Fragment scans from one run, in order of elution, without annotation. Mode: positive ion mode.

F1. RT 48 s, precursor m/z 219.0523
strong, >20%: 209.0695 215.0288 105.0352 196.9890 197.0120 208.9642 163.0169 128.9841 191.0330 192.9997 193.0524 214.0510 143.9888 174.1015 191.0586 215.0935 115.0074 157.0537 190.9413. weak, <20%: 163.9090.

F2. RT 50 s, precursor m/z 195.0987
strong, >20%: 195.0991 177.1147. weak, <20%: 171.0642 167.0716 148.0391 89.0487 179.0111 137.0575 133.0809.

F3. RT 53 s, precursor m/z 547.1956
strong, >20%: 337.1010. weak, <20%: 338.1021 233.0800 338.0549 339.0987 233.0388 234.0766 378.1216 518.1130 423.0895 367.1405 177.9987 205.1448 251.1109 261.1123 365.1413 305.7703 321.1095 353.0455 351.0632 282.9742 401.1169.

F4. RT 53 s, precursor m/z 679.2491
strong, >20%: 365.1354 337.1033. weak, <20%: 366.1415 338.1081 366.0982 366.0641 365.9995 597.9446 339.0973 243.0883 149.0615 272.1199 337.0235 556.9827 366.0233 367.1171 439.9382 282.9531 299.0977 317.1748 174.9567 399.1486.

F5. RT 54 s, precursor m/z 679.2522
strong, >20%: 365.1340 337.1085 366.1427. weak, <20%: 338.1125 339.0942 366.0639 180.8204 337.0197 531.0489 299.1118 234.0871 261.0865 368.1179 339.1223 245.1050 369.2127 467.0089 436.1435 579.0129 155.1244 262.0957 614.5572.

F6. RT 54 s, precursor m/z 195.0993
strong, >20%: 195.0981. weak, <20%: 153.0354 135.1093 182.0420 190.9911 108.0786.

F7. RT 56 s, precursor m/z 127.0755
strong, >20%: 127.0733. weak, <20%: 99.0568 96.0281 84.9593 99.0775 110.0745 108.9591 109.0434 109.0610.

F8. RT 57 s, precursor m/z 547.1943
strong, >20%: 337.1004 338.1104. weak, <20%: 233.0745 339.1008 210.1998 157.0895 250.9179 196.0914 234.0563 255.9948 338.0428 339.2219 257.0383 453.1659 340.8076 311.2717 234.0840 392.9943 344.0290 232.0943 415.0578 337.0012.

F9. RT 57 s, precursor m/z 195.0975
strong, >20%: 177.1556 159.0556 169.0350 160.9876.

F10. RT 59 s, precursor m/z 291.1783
strong, >20%: 157.0846 117.0410 157.0413. weak, <20%: 167.0652 149.0521 158.0781 260.1650 263.0795 174.1166 223.1468 289.0868 188.9609 195.0421 209.0308 289.1348 158.8564.

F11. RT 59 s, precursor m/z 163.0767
strong, >20%: 105.0312 107.0698 83.0864.

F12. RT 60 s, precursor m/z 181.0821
strong, >20%: 181.0837. weak, <20%: 151.0343 107.9468 135.1190 137.0282.

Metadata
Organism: Homo sapiens
MS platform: maXis
Study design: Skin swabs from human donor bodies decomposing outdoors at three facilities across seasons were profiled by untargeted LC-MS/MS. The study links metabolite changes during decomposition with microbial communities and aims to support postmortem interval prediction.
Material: skin swab
Extract: 80% methanol
Clinical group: deceased
Method: reverse phase C18, positive ESI, maXis II
Treatment: decomposition of donor body outdoors
Project: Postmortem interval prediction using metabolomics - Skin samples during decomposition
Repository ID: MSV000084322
